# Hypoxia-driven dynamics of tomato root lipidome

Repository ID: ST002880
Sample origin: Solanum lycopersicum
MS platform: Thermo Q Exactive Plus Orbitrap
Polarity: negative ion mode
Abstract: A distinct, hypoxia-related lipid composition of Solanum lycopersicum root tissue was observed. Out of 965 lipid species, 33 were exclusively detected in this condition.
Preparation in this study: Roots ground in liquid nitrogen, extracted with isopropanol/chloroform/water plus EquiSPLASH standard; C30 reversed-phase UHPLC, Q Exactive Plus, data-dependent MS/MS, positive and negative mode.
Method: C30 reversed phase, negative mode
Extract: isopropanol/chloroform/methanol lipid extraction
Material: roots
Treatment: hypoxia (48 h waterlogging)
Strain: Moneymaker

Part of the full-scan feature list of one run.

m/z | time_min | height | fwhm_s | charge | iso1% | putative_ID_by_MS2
212.910 | 24.02 | 1.4e6 | 23 | - | - |
116.920 | 24.02 | 1.2e6 | 21 | 1 | 8 |
113.988 | 24.02 | 7.7e5 | 30 | - | - |
226.978 | 24.05 | 9.2e5 | 21 | - | - |
116.920 | 24.10 | 8.5e5 | 10 | - | - |
871.667 | 24.21 | 7.8e5 | 9 | 1 | 56 |
857.652 | 24.25 | 1.5e6 | 8 | 1 | 56 |
845.652 | 24.27 | 6.7e5 | 10 | 1 | 56 |
158.974 | 24.40 | 7.2e6 | 25 | - | - |
115.919 | 24.40 | 6.2e6 | 25 | - | - |
100.932 | 24.40 | 1.5e6 | 24 | - | - |
159.975 | 24.40 | 8.4e5 | 25 | - | - |
116.920 | 24.40 | 6.8e5 | 19 | - | - |
116.927 | 24.42 | 4.2e6 | 24 | - | - |
144.922 | 24.42 | 3.5e6 | 24 | - | - |
212.910 | 24.45 | 7.7e5 | 24 | - | - |
840.649 | 24.56 | 1.6e6 | 8 | 1 | 54 | PE 43:2, C48H92NO8P [M-H]-
369.219 | 24.59 | 2.5e6 | 24 | 1 | 23 |
339.233 | 24.59 | 2.0e6 | 25 | 1 | 25 |
113.988 | 24.66 | 6.6e5 | 8 | - | - |
226.978 | 24.66 | 5.8e5 | 23 | - | - |
859.667 | 24.77 | 2.5e6 | 6 | 1 | 57 |
132.922 | 24.85 | 1.7e6 | 5 | - | - |
113.988 | 24.87 | 7.6e5 | 9 | - | - |
613.557 | 24.90 | 7.6e5 | 10 | 1 | 46 |
159.975 | 24.90 | 7.0e5 | 23 | - | - |
115.919 | 24.98 | 5.8e6 | 19 | 1 | 0 |
212.910 | 24.98 | 1.0e6 | 16 | - | - |
226.978 | 24.98 | 9.5e5 | 15 | 1 | 6 |
113.988 | 24.98 | 7.6e5 | 6 | - | - |
158.974 | 25.01 | 6.3e6 | 22 | - | - |
116.927 | 25.01 | 4.0e6 | 21 | - | - |
144.922 | 25.01 | 3.4e6 | 19 | 1 | 1 |
100.932 | 25.01 | 1.5e6 | 19 | - | - |
116.920 | 25.01 | 6.8e5 | 21 | - | - |
873.683 | 25.19 | 8.1e5 | 6 | 1 | 57 |
885.683 | 25.19 | 5.8e5 | 7 | 1 | 64 |
854.665 | 25.21 | 1.5e6 | 7 | 1 | 55 | PE 44:2, C49H94NO8P [M-H]-
665.588 | 25.29 | 1.1e6 | 8 | 1 | 50 |
112.984 | 25.37 | 3.8e7 | 262 | 1 | 2 |
132.922 | 25.51 | 1.7e6 | 44 | - | - |
627.572 | 25.51 | 1.1e6 | 10 | 1 | 41 |
226.978 | 25.51 | 1.0e6 | 21 | 1 | 6 |
248.960 | 25.51 | 8.7e5 | 10 | 1 | 4 |
113.988 | 25.78 | 6.7e5 | 11 | - | - |
248.960 | 25.89 | 4.1e6 | 7 | 1 | 4 |
551.199 | 25.89 | 6.0e5 | 7 | 1 | 25 |
887.698 | 25.97 | 5.6e5 | 7 | 1 | 59 |
641.588 | 26.00 | 4.1e6 | 6 | 1 | 47 |
113.988 | 26.05 | 8.0e5 | 26 | - | - |
132.922 | 26.08 | 1.5e6 | 8 | - | - |
655.604 | 26.40 | 9.7e5 | 7 | 1 | 50 |
248.960 | 26.48 | 7.4e6 | 8 | 1 | 4 |
551.199 | 26.48 | 1.3e6 | 8 | 1 | 27 |
180.972 | 26.48 | 8.4e5 | 8 | - | - |
197.963 | 26.51 | 8.5e5 | 11 | - | - |
222.878 | 26.51 | 8.0e5 | 47 | - | - |
113.988 | 26.67 | 6.8e5 | 11 | - | - |
132.922 | 26.73 | 1.2e6 | 21 | - | - |
669.620 | 26.78 | 1.5e6 | 8 | 1 | 49 |
113.988 | 26.86 | 7.2e5 | 21 | - | - |
132.922 | 26.89 | 1.2e6 | 8 | - | - |
226.978 | 26.92 | 1.7e6 | 24 | 1 | 5 |
248.960 | 27.05 | 8.5e6 | 11 | 1 | 4 |
551.199 | 27.05 | 1.2e6 | 10 | 1 | 26 |
197.963 | 27.05 | 8.5e5 | 13 | - | - |
180.972 | 27.05 | 6.1e5 | 11 | - | - |
941.745 | 27.13 | 1.0e6 | 7 | 1 | 66 |
683.635 | 27.13 | 7.6e5 | 7 | 1 | 55 |
113.988 | 27.24 | 6.4e5 | 8 | - | - |
226.978 | 27.41 | 1.9e6 | 18 | 1 | 5 |
113.988 | 27.41 | 7.0e5 | 10 | - | - |
697.651 | 27.43 | 2.0e6 | 7 | 1 | 52 |
955.761 | 27.49 | 7.1e5 | 8 | 1 | 64 |
943.761 | 27.57 | 7.0e5 | 8 | 1 | 56 |
113.988 | 27.62 | 6.4e5 | 11 | - | - |
711.666 | 27.73 | 7.9e5 | 6 | 1 | 51 |
113.988 | 27.73 | 6.3e5 | 10 | - | - |
212.910 | 27.78 | 1.1e6 | 146 | - | - |
969.777 | 27.81 | 9.8e5 | 7 | 1 | 67 |
113.988 | 27.92 | 6.6e5 | 16 | - | - |
725.682 | 28.00 | 1.2e6 | 6 | 1 | 45 |
971.792 | 28.16 | 8.4e5 | 10 | 1 | 71 |
739.698 | 28.25 | 6.6e5 | 7 | 1 | 51 |
113.988 | 28.33 | 7.3e5 | 10 | - | - |
753.713 | 28.46 | 7.6e5 | 8 | 1 | 54 |
113.988 | 28.49 | 7.6e5 | 49 | - | - |
226.978 | 28.90 | 3.5e6 | 613 | - | - |
271.016 | 28.90 | 1.2e6 | 110 | 1 | 6 |
154.973 | 28.90 | 7.3e5 | 107 | - | - |
195.024 | 28.90 | 6.0e5 | 101 | - | - |
209.849 | 28.90 | 5.8e5 | 203 | - | - |
210.848 | 28.90 | 5.6e5 | 172 | - | - |
248.960 | 28.92 | 1.7e7 | 96 | 1 | 4 |
795.760 | 29.08 | 1.1e6 | 6 | 1 | 60 |
197.963 | 29.14 | 1.8e6 | 94 | - | - |
290.866 | 29.25 | 5.8e5 | 352 | - | - |
823.792 | 29.44 | 1.3e6 | 7 | 1 | 59 |
212.849 | 29.65 | 7.7e5 | 201 | - | - |
851.823 | 29.76 | 4.3e6 | 7 | 1 | 63 |
113.988 | 29.92 | 6.8e5 | 11 | - | - |
113.988 | 30.22 | 7.4e5 | 15 | - | - |
113.988 | 30.44 | 7.3e5 | 10 | - | - |
369.218 | 30.57 | 1.1e7 | 579 | 1 | 24 | C22H29N2O3-
197.807 | 30.57 | 6.2e6 | 120 | 1 | 3 |
195.810 | 30.57 | 5.0e6 | 117 | - | - |
415.224 | 30.57 | 9.3e5 | 344 | - | - |
201.801 | 30.60 | 6.6e5 | 117 | - | - |
113.988 | 30.62 | 7.0e5 | 28 | - | - |
339.233 | 30.87 | 4.8e6 | 610 | 1 | 26 |
383.259 | 30.95 | 1.1e6 | 610 | - | - | C25H35O3-
273.827 | 31.03 | 7.0e5 | 142 | - | - |
113.988 | 31.08 | 7.8e5 | 16 | - | - |
113.988 | 31.38 | 8.2e5 | 16 | - | - |
275.824 | 31.43 | 6.6e5 | 139 | - | - |
113.988 | 31.65 | 8.8e5 | 13 | - | - |
113.988 | 32.03 | 9.4e5 | 19 | - | - |
113.988 | 32.46 | 9.2e5 | 28 | - | - |
113.988 | 32.97 | 9.6e5 | 32 | - | - |
113.988 | 33.16 | 9.8e5 | 18 | - | - |
113.988 | 33.46 | 9.6e5 | 24 | - | - |
113.988 | 33.95 | 9.3e5 | 18 | - | - |
113.988 | 34.11 | 9.1e5 | 8 | - | - |
113.988 | 34.27 | 9.6e5 | 10 | - | - |
144.922 | 34.33 | 9.4e5 | 26 | - | - |
113.988 | 34.60 | 9.8e5 | 21 | - | - |
113.988 | 35.33 | 1.1e6 | 11 | - | - |
437.206 | 35.54 | 1.0e6 | 459 | - | - |
113.988 | 35.54 | 9.6e5 | 8 | - | - |
112.984 | 35.76 | 4.4e7 | 438 | 1 | 2 |
113.988 | 36.43 | 1.1e6 | 28 | - | - |
144.922 | 36.76 | 7.6e5 | 31 | - | - |
113.988 | 36.92 | 1.0e6 | 31 | - | - |
113.988 | 37.27 | 1.0e6 | 8 | - | - |
552.202 | 37.44 | 6.3e5 | 363 | - | - |
144.922 | 37.46 | 7.6e5 | 28 | - | - |
113.988 | 37.49 | 9.8e5 | 13 | - | - |
112.988 | 37.60 | 7.0e5 | 76 | - | - |
158.974 | 37.76 | 1.8e6 | 15 | - | - |
113.988 | 37.81 | 1.1e6 | 26 | - | - |
144.922 | 37.81 | 7.8e5 | 8 | - | - |
144.922 | 38.08 | 7.5e5 | 23 | - | - |
551.199 | 38.33 | 2.4e6 | 363 | - | - |
112.984 | 38.35 | 4.8e7 | 18 | 1 | 2 |
231.931 | 38.35 | 1.4e6 | 10 | - | - |
235.926 | 38.35 | 7.0e5 | 456 | - | - |
132.922 | 38.38 | 1.4e6 | 8 | - | - |
236.930 | 38.38 | 1.0e6 | 89 | 1 | 3 |
233.930 | 38.38 | 6.5e5 | 70 | - | - |
234.929 | 38.38 | 6.5e5 | 67 | - | - |
180.972 | 38.41 | 2.3e6 | 6 | 1 | 3 |
100.932 | 38.41 | 2.3e6 | 5 | - | - |
128.958 | 38.41 | 1.1e6 | 8 | - | - |
316.948 | 38.41 | 8.8e5 | 6 | - | - |
160.917 | 38.46 | 1.0e6 | 6 | - | - |
134.893 | 38.46 | 6.2e5 | 10 | - | - |
117.927 | 38.49 | 2.7e6 | 8 | 1 | 8 |
117.935 | 38.49 | 2.1e6 | 14 | - | - |
222.878 | 38.49 | 2.1e6 | 16 | - | - |
220.877 | 38.49 | 1.5e6 | 16 | - | - |
219.878 | 38.49 | 1.4e6 | 14 | - | - |
216.879 | 38.49 | 1.2e6 | 14 | - | - |
142.928 | 38.49 | 9.8e5 | 8 | - | - |
224.880 | 38.49 | 9.8e5 | 14 | - | - |
218.878 | 38.49 | 8.8e5 | 14 | - | - |
190.888 | 38.49 | 8.4e5 | 14 | - | - |
221.878 | 38.49 | 8.2e5 | 16 | - | - |
118.923 | 38.49 | 7.8e5 | 32 | - | - |
162.892 | 38.49 | 6.3e5 | 24 | - | - |
100.925 | 38.52 | 8.3e5 | 13 | 1 | 7 |
336.856 | 38.52 | 7.6e5 | 17 | - | - |
274.896 | 38.52 | 5.7e5 | 24 | - | - |
113.925 | 38.54 | 1.6e6 | 10 | - | - |
118.925 | 38.54 | 7.0e5 | 32 | - | - |
132.922 | 38.57 | 1.1e7 | 40 | - | - |
160.917 | 38.57 | 1.0e6 | 22 | - | - |
117.918 | 38.57 | 8.8e5 | 13 | - | - |
258.901 | 38.60 | 4.4e6 | 52 | - | - |
146.922 | 38.60 | 1.0e6 | 32 | - | - |
173.081 | 38.60 | 6.3e5 | 8 | - | - |
144.066 | 38.60 | 6.1e5 | 6 | - | - |
100.932 | 38.62 | 7.6e6 | 14 | - | - |
101.932 | 38.62 | 9.8e5 | 21 | 1 | 6 |
130.928 | 38.62 | 5.6e5 | 49 | - | - |
113.925 | 38.65 | 1.5e6 | 27 | - | - |
117.918 | 38.65 | 9.5e5 | 8 | - | - |
100.925 | 38.65 | 7.0e5 | 13 | - | - |
142.928 | 38.83 | 9.5e5 | 10 | - | - |
101.932 | 38.83 | 8.0e5 | 41 | - | - |
134.893 | 38.89 | 8.7e5 | 6 | - | - |
117.918 | 38.89 | 7.6e5 | 21 | - | - |
142.928 | 38.94 | 9.1e5 | 33 | - | - |
134.893 | 39.05 | 9.6e5 | 11 | - | - |
100.932 | 39.10 | 5.6e6 | 16 | - | - |
117.935 | 39.13 | 1.1e6 | 33 | - | - |
117.918 | 39.18 | 6.7e5 | 8 | - | - |
117.918 | 39.50 | 7.2e5 | 21 | - | - |
117.935 | 39.63 | 9.0e5 | 11 | - | - |
134.893 | 39.65 | 9.3e5 | 41 | - | - |
146.922 | 39.68 | 6.4e5 | 52 | - | - |
